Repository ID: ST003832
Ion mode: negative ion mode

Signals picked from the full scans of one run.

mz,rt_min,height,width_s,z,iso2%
604.676,19.28,3.7e4,12,-,-
724.619,19.29,5.3e4,12,1,-
116.963,19.29,4.2e4,23,-,-
116.993,19.29,3.5e4,11,-,-
322.842,19.31,3.6e4,20,-,-
74.968,19.32,1.4e5,33,-,-
482.736,19.32,8.8e4,25,1,21
98.949,19.32,5.6e4,19,-,-
116.964,19.32,4.6e4,20,-,-
278.852,19.34,2.5e5,20,1,8
119.002,19.34,1.7e5,29,-,-
740.592,19.34,4.0e4,29,1,61
658.644,19.34,3.5e4,17,-,-
618.654,19.36,7.8e4,26,1,-
237.865,19.36,6.8e4,20,-,-
416.765,19.37,9.7e4,23,-,-
498.710,19.37,8.5e4,28,-,-
458.757,19.37,7.1e4,25,-,-
438.773,19.37,3.8e4,17,-,-
538.702,19.37,3.7e4,22,-,-
862.533,19.37,3.6e4,22,-,-
414.767,19.39,2.5e5,29,-,-
536.704,19.39,8.5e4,28,-,-
580.696,19.39,6.7e4,30,-,-
420.801,19.39,6.0e4,24,-,-
374.774,19.39,2.9e5,19,-,-
156.914,19.39,1.5e5,23,-,-
141.974,19.39,1.4e5,31,-,-
376.772,19.39,1.1e5,20,-,-
177.932,19.39,1.1e5,23,-,-
298.862,19.39,7.4e4,20,-,-
620.652,19.39,5.0e4,28,-,-
552.678,19.39,4.8e4,23,-,-
277.858,19.39,3.8e4,19,-,-
294.826,19.41,1.7e5,19,-,-
338.816,19.41,7.4e4,19,-,-
598.668,19.41,3.7e4,25,-,-
336.818,19.42,2.9e5,19,-,-
514.684,19.42,4.3e4,20,-,-
200.904,19.44,2.0e5,26,-,-
474.731,19.44,5.4e4,21,-,-
210.882,19.44,3.6e4,20,-,-
596.670,19.46,7.4e4,22,-,-
162.948,19.47,1.6e5,33,-,-
97.984,19.47,1.4e5,29,-,-
430.741,19.47,1.1e5,16,-,-
436.775,19.47,1.0e5,19,-,-
512.686,19.47,8.1e4,17,-,-
196.926,19.47,4.4e4,22,-,-
158.970,19.47,3.4e4,33,-,-
496.712,19.50,2.0e5,28,-,-
260.906,19.50,5.6e4,21,-,-
718.610,19.50,3.6e4,28,-,-
96.989,19.50,3.5e4,26,-,-
99.009,19.52,2.6e5,6,-,-
114.980,19.52,5.3e4,31,-,-
190.036,19.52,4.5e4,51,-,-
432.739,19.52,4.3e4,22,-,-
111.009,19.55,2.2e5,23,-,-
634.627,19.55,5.0e4,23,-,-
116.956,19.55,3.7e4,11,-,-
244.906,19.57,4.1e5,3,-,-
162.960,19.57,3.8e5,6,-,-
188.940,19.57,2.5e5,6,-,-
310.878,19.57,1.7e5,3,-,-
448.791,19.57,1.4e5,3,-,-
366.845,19.57,1.2e5,3,-,-
570.729,19.57,4.9e4,3,-,-
488.783,19.57,4.8e4,4,-,-
310.878,19.65,7.5e4,3,-,-
99.009,19.78,2.5e5,6,-,-
94.993,19.81,2.5e5,63,-,-
504.757,19.83,5.5e4,20,-,-
